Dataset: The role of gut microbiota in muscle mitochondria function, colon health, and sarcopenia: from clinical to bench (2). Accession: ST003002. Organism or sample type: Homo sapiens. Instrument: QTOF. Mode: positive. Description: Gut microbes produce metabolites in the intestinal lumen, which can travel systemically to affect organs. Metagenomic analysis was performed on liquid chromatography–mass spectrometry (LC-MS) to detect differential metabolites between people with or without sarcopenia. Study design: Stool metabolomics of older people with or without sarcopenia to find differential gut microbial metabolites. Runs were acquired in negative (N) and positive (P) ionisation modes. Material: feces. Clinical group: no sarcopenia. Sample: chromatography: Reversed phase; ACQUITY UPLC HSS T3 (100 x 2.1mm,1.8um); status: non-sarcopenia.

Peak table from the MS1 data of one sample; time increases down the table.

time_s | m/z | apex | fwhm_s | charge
353 | 247.168 | 3.9e2 | 9 | -
353 | 318.227 | 6.2e2 | 24 | -
353 | 283.190 | 6.1e2 | 33 | -
353 | 240.987 | 3.4e2 | 26 | -
353 | 237.148 | 3.0e2 | 3 | -
354 | 253.180 | 3.3e2 | 16 | -
354 | 214.180 | 2.9e2 | 6 | -
354 | 295.152 | 2.9e2 | 3 | -
355 | 341.193 | 3.9e2 | 18 | -
355 | 331.165 | 1.2e3 | 3 | 1
355 | 553.293 | 6.7e2 | 5 | -
356 | 281.173 | 6.1e2 | 37 | -
356 | 378.248 | 4.0e2 | 32 | -
356 | 265.141 | 3.4e2 | 15 | -
357 | 213.148 | 6.5e2 | 7 | -
357 | 480.212 | 4.6e2 | 2 | -
357 | 293.210 | 3.3e2 | 7 | -
357 | 311.220 | 3.1e2 | 6 | -
357 | 293.173 | 3.0e2 | 14 | -
357 | 482.229 | 7.9e2 | 3 | -
358 | 341.192 | 3.1e2 | 2 | -
358 | 247.169 | 3.0e2 | 2 | -
358 | 605.294 | 2.6e2 | 2 | -
359 | 472.341 | 6.8e2 | 3 | -
359 | 340.249 | 5.5e2 | 2 | -
359 | 384.273 | 2.9e2 | 2 | -
359 | 490.352 | 7.8e2 | 4 | -
359 | 107.967 | 3.8e2 | 31 | -
360 | 333.203 | 3.1e2 | 8 | -
361 | 99.980 | 3.4e2 | 11 | -
362 | 426.336 | 6.8e2 | 4 | -
362 | 388.305 | 3.7e2 | 3 | -
362 | 298.274 | 6.8e2 | 6 | -
363 | 397.227 | 5.5e2 | 3 | -
363 | 283.190 | 4.1e2 | 35 | -
363 | 372.274 | 3.1e2 | 2 | -
364 | 428.315 | 1.2e3 | 3 | -
364 | 267.157 | 3.2e2 | 7 | -
364 | 367.208 | 3.7e2 | 11 | -
364 | 281.173 | 3.1e2 | 9 | -
